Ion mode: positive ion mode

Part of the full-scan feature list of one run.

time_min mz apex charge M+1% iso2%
17.16 546.457 4.6e1 - - -
17.16 229.136 3.4e1 - - -
17.16 496.454 3.3e1 - - -
17.16 215.123 2.8e1 - - -
17.16 686.159 2.3e1 - - -
17.17 658.569 7.1e1 - - -
17.17 548.474 6.0e1 - - -
17.17 574.489 5.6e1 - - -
17.17 577.500 5.5e1 - - -
17.17 273.157 5.1e1 - - -
17.17 716.637 4.8e1 - - -
17.17 549.474 4.8e1 - - -
17.17 601.496 4.5e1 - - -
17.17 657.556 4.5e1 - - -
17.17 689.603 4.4e1 - - -
17.17 802.721 2.7e1 - - -
17.17 469.889 3.8e1 - - -
17.17 766.658 3.3e1 - - -
17.17 507.429 2.0e1 - - -
17.18 420.299 7.1e1 - - -
17.18 696.614 5.7e1 - - -
17.18 526.500 4.5e1 - - -
17.18 573.473 3.5e1 - - -
17.18 523.460 3.3e1 - - -
17.18 507.437 2.3e1 - - -
17.18 275.159 1.6e1 - - -
17.19 702.628 5.8e1 - - -
17.19 587.483 3.8e1 - - -
17.19 498.465 2.8e1 - - -
17.19 484.454 2.7e1 - - -
17.19 782.684 1.7e1 - - -
17.19 503.384 1.6e1 - - -
17.20 603.507 6.9e1 - - -
17.20 642.543 5.3e1 - - -
17.20 561.483 3.6e1 - - -
17.20 597.576 3.4e1 - - -
17.21 629.534 5.6e1 - - -
17.21 718.638 5.5e1 - - -
17.21 673.579 5.1e1 - - -
17.21 522.473 4.9e1 - - -
17.21 559.452 3.6e1 - - -
17.21 182.190 3.5e1 - - -
17.21 533.445 3.1e1 - - -
17.21 482.433 3.1e1 - - -
17.21 498.874 2.9e1 - - -
17.21 326.865 2.6e1 - - -
17.21 543.425 2.4e1 - - -
17.21 217.097 1.8e1 - - -
17.21 304.277 1.5e1 - - -
17.22 647.573 7.0e1 - - -
17.22 692.633 6.9e1 - - -
17.22 672.580 6.3e1 - - -
17.22 623.582 6.1e1 - - -
17.22 613.492 3.8e1 - - -
17.22 703.621 3.7e1 - - -
17.22 541.512 2.7e1 - - -
17.22 462.818 2.0e1 - - -
17.22 820.674 1.6e1 - - -
17.23 658.580 6.9e1 - - -
17.23 706.626 6.3e1 - - -
17.23 588.508 5.9e1 - - -
17.23 677.597 5.5e1 - - -
17.23 551.501 4.8e1 - - -
17.23 737.626 2.9e1 - - -
17.23 673.831 2.0e1 - - -
17.23 478.405 1.8e1 - - -
17.23 485.321 1.5e1 - - -
17.23 565.512 5.5e1 - - -
17.23 665.617 5.2e1 - - -
17.23 710.613 5.0e1 - - -
17.23 362.908 3.4e1 - - -
17.23 521.453 2.6e1 - - -
17.23 763.634 2.1e1 - - -
17.23 490.388 1.9e1 - - -
17.23 557.543 1.6e1 - - -
17.23 103.961 1.6e1 - - -
17.23 838.698 1.2e1 - - -
17.24 605.529 7.1e1 - - -
17.24 567.522 6.6e1 - - -
17.24 548.477 6.4e1 - - -
17.24 621.562 6.2e1 - - -
17.24 696.596 5.1e1 - - -
17.24 732.662 4.6e1 - - -
17.24 539.501 3.9e1 - - -
17.24 401.915 3.8e1 - - -
17.24 537.475 3.0e1 - - -
17.24 528.508 2.9e1 - - -
17.25 536.482 6.2e1 - - -
17.25 535.462 4.1e1 - - -
17.25 726.633 3.4e1 - - -
17.25 511.458 3.2e1 - - -
17.25 530.429 1.7e1 - - -
17.26 584.553 5.1e1 - - -
17.26 689.611 4.8e1 - - -
17.26 129.990 4.7e1 - - -
17.26 629.527 4.2e1 - - -
17.26 454.402 1.3e1 - - -
17.26 463.367 1.1e1 - - -
17.27 645.554 6.9e1 - - -
17.27 510.466 4.8e1 - - -
17.27 583.552 3.3e1 - - -
17.28 656.554 5.9e1 - - -
17.28 589.506 5.0e1 - - -
17.28 549.470 4.3e1 - - -
17.28 547.462 3.2e1 - - -
17.28 519.416 2.7e1 - - -
17.28 365.869 2.1e1 - - -
17.28 531.328 2.0e1 - - -
17.28 537.348 1.4e1 - - -
17.28 616.531 7.2e1 - - -
17.28 684.589 4.7e1 - - -
17.28 612.595 4.1e1 - - -
17.28 545.430 3.5e1 - - -
17.28 687.477 3.2e1 - - -
17.28 497.462 1.9e1 - - -
17.28 557.528 1.4e1 - - -
17.29 659.558 6.6e1 - - -
17.29 670.559 5.5e1 - - -
17.29 714.612 4.5e1 - - -
17.29 711.599 3.7e1 - - -
17.29 215.119 3.1e1 - - -
17.29 735.630 2.8e1 - - -
17.29 767.703 2.2e1 - - -
17.29 1022.574 1.7e1 - - -
17.30 430.888 5.6e1 - - -
17.30 574.480 5.3e1 - - -
17.30 766.674 2.4e1 - - -
17.30 493.421 1.8e1 - - -
17.30 701.442 1.2e1 - - -
17.31 576.510 7.0e1 - - -
17.31 623.570 6.7e1 - - -
17.31 595.540 6.7e1 - - -
17.31 563.488 5.2e1 - - -
17.31 273.154 4.3e1 - - -
17.31 455.290 2.4e1 - - -
17.31 530.794 1.9e1 - - -
17.31 488.360 1.7e1 - - -
17.31 753.664 1.7e1 - - -
17.32 619.542 7.0e1 - - -
17.32 469.900 3.7e1 - - -
17.32 557.443 2.3e1 - - -
17.33 550.485 7.5e1 - - -
17.33 657.553 4.8e1 - - -
17.33 496.444 3.9e1 - - -
17.33 760.706 3.3e1 - - -
17.33 544.438 3.0e1 - - -
17.33 673.838 1.5e1 - - -
17.33 505.415 1.4e1 - - -
17.33 682.580 6.5e1 - - -
17.33 522.467 5.1e1 - - -
17.33 561.478 3.9e1 - - -
17.33 570.553 3.6e1 - - -
17.33 750.460 3.2e1 - - -
17.33 543.419 2.6e1 - - -
17.33 585.470 2.5e1 - - -
17.33 605.864 2.2e1 - - -
17.34 700.611 5.4e1 - - -
17.34 722.642 4.8e1 - - -
17.34 510.458 4.7e1 - - -
17.34 597.571 4.6e1 - - -
17.34 823.471 3.5e1 - - -
17.34 754.649 3.1e1 - - -
17.34 545.444 2.8e1 - - -
17.34 521.439 2.5e1 - - -
17.34 826.643 2.4e1 - - -
17.35 603.510 6.6e1 - - -
17.35 644.561 6.4e1 - - -
17.35 702.629 6.2e1 - - -
17.35 551.495 5.2e1 - - -
17.35 413.249 4.5e1 - - -
17.35 671.572 4.3e1 - - -
17.35 802.707 2.6e1 - - -
17.35 186.148 2.5e1 - - -
17.35 509.447 2.4e1 - - -
17.35 236.972 2.0e1 - - -
17.35 456.285 1.9e1 - - -
17.35 170.099 1.3e1 - - -
17.36 602.513 7.0e1 - - -
17.36 680.613 6.7e1 - - -
17.36 704.624 5.3e1 - - -
17.36 675.593 5.2e1 - - -
17.36 583.544 4.2e1 - - -
17.36 558.461 3.9e1 - - -
17.36 838.772 1.3e1 - - -
17.37 658.569 7.5e1 - - -
17.37 672.589 7.2e1 - - -
17.37 635.572 6.6e1 - - -
17.37 609.569 6.5e1 - - -
17.37 600.506 4.8e1 - - -
17.37 698.593 4.3e1 - - -
17.37 713.613 3.0e1 - - -
17.37 497.445 2.0e1 - - -
17.37 490.399 1.3e1 - - -
17.38 686.599 5.7e1 - - -
17.38 560.468 4.9e1 - - -
17.38 679.632 4.6e1 - - -
17.38 535.455 3.9e1 - - -
17.38 587.477 3.7e1 - - -
17.38 537.493 3.5e1 - - -
17.38 443.308 3.1e1 - - -
17.38 304.961 2.8e1 - - -
17.39 623.577 7.0e1 - - -
17.39 651.600 6.0e1 - - -
17.39 724.638 4.2e1 - - -
17.39 401.913 3.7e1 - - -
17.39 523.462 3.6e1 - - -
17.39 102.134 3.0e1 - - -
17.39 764.686 2.2e1 - - -
17.39 495.427 1.5e1 - - -
17.39 676.612 7.3e1 - - -
17.39 716.640 5.5e1 - - -
17.39 675.605 5.3e1 - - -
17.39 546.464 4.3e1 - - -
17.39 147.932 1.2e1 - - -
17.40 607.554 6.5e1 - - -
17.40 586.483 4.3e1 - - -
17.40 737.650 3.1e1 - - -
17.40 537.881 2.6e1 - - -
17.41 603.521 6.7e1 - - -
17.41 526.489 5.4e1 - - -
17.41 589.508 5.1e1 - - -
17.41 553.507 5.0e1 - - -
17.41 355.267 1.7e1 - - -
17.42 548.474 6.6e1 - - -
17.42 720.641 6.3e1 - - -
17.42 526.495 5.0e1 - - -
17.42 584.559 4.5e1 - - -
17.42 683.588 3.5e1 - - -
17.42 752.650 3.2e1 - - -
17.42 509.436 2.8e1 - - -
17.42 749.634 2.5e1 - - -
17.42 776.653 1.9e1 - - -
17.42 466.400 1.6e1 - - -
17.43 730.650 4.8e1 - - -
17.43 419.297 3.6e1 - - -
17.43 725.632 2.9e1 - - -
17.43 766.668 2.6e1 - - -
17.44 593.520 7.2e1 - - -
17.44 642.535 5.8e1 - - -
17.44 129.991 4.2e1 - - -
17.44 494.426 3.9e1 - - -
17.44 597.570 3.7e1 - - -
17.44 508.459 3.6e1 - - -
17.44 639.611 3.5e1 - - -
17.44 533.448 3.3e1 - - -
17.44 742.632 3.2e1 - - -
17.44 471.304 1.9e1 - - -
17.44 690.621 7.4e1 - - -
17.44 536.477 6.9e1 - - -
17.44 645.544 6.2e1 - - -
17.44 677.601 5.3e1 - - -
17.44 738.650 3.8e1 - - -
17.44 215.118 2.8e1 - - -
17.45 659.566 6.1e1 - - -
17.45 579.507 6.1e1 - - -
17.45 1022.567 5.0e1 - - -
17.45 689.593 4.2e1 - - -
17.45 229.133 3.3e1 - - -
17.45 740.646 3.1e1 - - -
17.45 528.506 2.7e1 - - -
17.45 634.821 2.1e1 - - -
17.45 571.557 1.8e1 - - -
17.45 518.441 1.7e1 - - -
17.45 585.587 1.2e1 - - -
17.46 696.607 7.5e1 - - -
17.46 706.631 6.6e1 - - -
17.46 574.489 5.6e1 - - -
17.46 643.541 5.2e1 - - -
17.46 669.552 4.9e1 - - -
17.46 735.617 2.9e1 - - -
17.46 566.839 2.9e1 - - -
17.46 537.873 2.5e1 - - -
17.47 633.561 7.2e1 - - -
17.47 617.519 7.1e1 - - -
17.47 637.582 6.8e1 - - -
17.47 619.551 6.2e1 - - -
17.47 1021.548 5.7e1 - - -
17.47 615.507 5.4e1 - - -
17.47 430.890 5.3e1 - - -
17.47 498.461 2.6e1 - - -
17.47 826.635 2.0e1 - - -
17.48 588.500 7.2e1 - - -
17.48 540.507 7.0e1 - - -
17.48 670.567 6.2e1 - - -
17.48 601.491 5.8e1 - - -
17.48 728.628 4.8e1 - - -
17.48 546.456 4.4e1 - - -
17.48 539.496 3.8e1 - - -
17.48 1222.609 1.4e1 - - -
17.49 658.573 6.5e1 - - -
17.49 548.484 5.5e1 - - -
17.49 656.565 4.8e1 - - -
17.49 722.650 4.7e1 - - -
17.49 512.482 4.4e1 - - -
17.49 482.433 2.9e1 - - -
17.49 102.094 2.5e1 - - -
17.49 507.417 2.2e1 - - -
17.49 103.960 1.5e1 - - -
17.50 688.611 7.1e1 - - -
17.50 565.502 5.6e1 - - -
17.50 746.627 4.4e1 - - -
17.50 304.960 2.6e1 - - -
17.50 511.475 2.2e1 - - -
17.50 688.605 6.5e1 - - -
17.50 700.603 5.7e1 - - -
17.50 522.458 5.7e1 - - -
17.50 734.674 5.5e1 - - -
17.51 551.486 5.6e1 - - -
17.51 679.611 5.3e1 - - -
17.51 556.539 3.6e1 - - -
17.51 480.419 2.4e1 - - -
17.52 704.636 7.1e1 - - -
17.52 661.579 6.9e1 - - -
17.52 575.485 5.8e1 - - -
17.52 642.547 5.5e1 - - -
17.52 441.271 5.2e1 - - -
17.52 570.537 4.3e1 - - -
17.52 573.469 3.7e1 - - -
17.52 498.869 3.1e1 - - -
17.52 545.437 2.5e1 - - -
17.53 629.531 4.9e1 - - -
17.53 724.613 3.9e1 - - -
17.53 699.604 3.8e1 - - -
17.53 740.625 3.5e1 - - -
17.53 723.618 3.3e1 - - -
17.53 767.692 2.4e1 - - -
17.53 505.417 1.7e1 - - -
17.54 362.906 5.0e1 - - -
17.54 560.479 4.9e1 - - -
17.54 736.652 4.5e1 - - -
17.54 539.484 3.6e1 - - -
17.54 217.104 2.2e1 - - -
17.54 197.970 2.2e1 - - -
17.54 804.735 1.4e1 - - -
17.55 658.562 7.5e1 - - -
17.55 616.537 7.0e1 - - -
17.55 579.518 6.6e1 - - -
17.55 591.516 6.1e1 - - -
17.55 600.496 5.0e1 - - -
17.55 534.457 5.0e1 - - -
17.55 601.501 4.8e1 - - -
17.55 643.539 4.6e1 - - -
17.55 182.187 3.9e1 - - -
17.55 697.576 3.5e1 - - -
17.55 728.652 3.4e1 - - -
17.55 514.497 2.7e1 - - -
17.55 504.410 2.0e1 - - -
17.55 484.455 1.7e1 - - -
17.55 722.876 1.3e1 - - -
17.55 649.587 7.1e1 - - -
17.55 635.582 6.6e1 - - -
17.55 609.566 6.5e1 - - -
17.55 619.550 6.2e1 - - -
17.55 565.499 5.3e1 - - -
17.55 614.509 5.2e1 - - -
17.55 714.621 4.3e1 - - -
17.55 561.476 4.1e1 - - -
17.55 787.597 2.1e1 - - -
17.55 844.599 1.5e1 - - -
17.56 692.635 7.0e1 - - -
17.56 730.628 6.4e1 - - -
17.56 675.607 4.8e1 - - -
17.56 687.599 4.4e1 - - -
17.56 304.966 3.8e1 - - -
17.56 546.449 3.4e1 - - -
17.56 1221.618 1.9e1 - - -
17.57 1021.538 5.9e1 - - -
17.57 665.609 5.4e1 - - -
17.57 696.602 5.0e1 - - -
17.57 556.525 4.9e1 - - -
17.57 549.475 4.7e1 - - -
17.57 698.589 4.4e1 - - -
17.57 689.465 1.7e1 - - -
17.57 476.382 1.4e1 - - -
17.58 718.653 5.2e1 - - -
17.58 712.602 3.7e1 - - -
17.58 569.530 3.4e1 - - -
17.59 520.458 3.0e1 - - -
17.59 471.310 2.0e1 - - -
17.60 568.542 7.3e1 - - -
17.60 654.567 6.0e1 - - -
17.60 666.625 5.9e1 - - -
17.60 669.554 4.4e1 - - -
17.60 102.132 3.9e1 - - -
17.60 726.613 3.6e1 - - -
17.61 579.518 4.7e1 - - -
17.61 571.453 3.4e1 - - -
17.61 589.502 5.4e1 - - -
17.61 643.526 5.2e1 - - -
17.61 129.990 4.7e1 - - -
17.61 186.146 4.3e1 - - -
17.61 758.652 2.9e1 - - -
17.61 215.123 2.8e1 - - -
17.61 535.466 2.7e1 - - -
17.61 1222.630 1.9e1 - - -
17.61 743.665 1.7e1 - - -
17.62 663.586 5.4e1 - - -
17.62 546.455 3.7e1 - - -
17.62 512.473 2.8e1 - - -
17.62 525.480 2.3e1 - - -
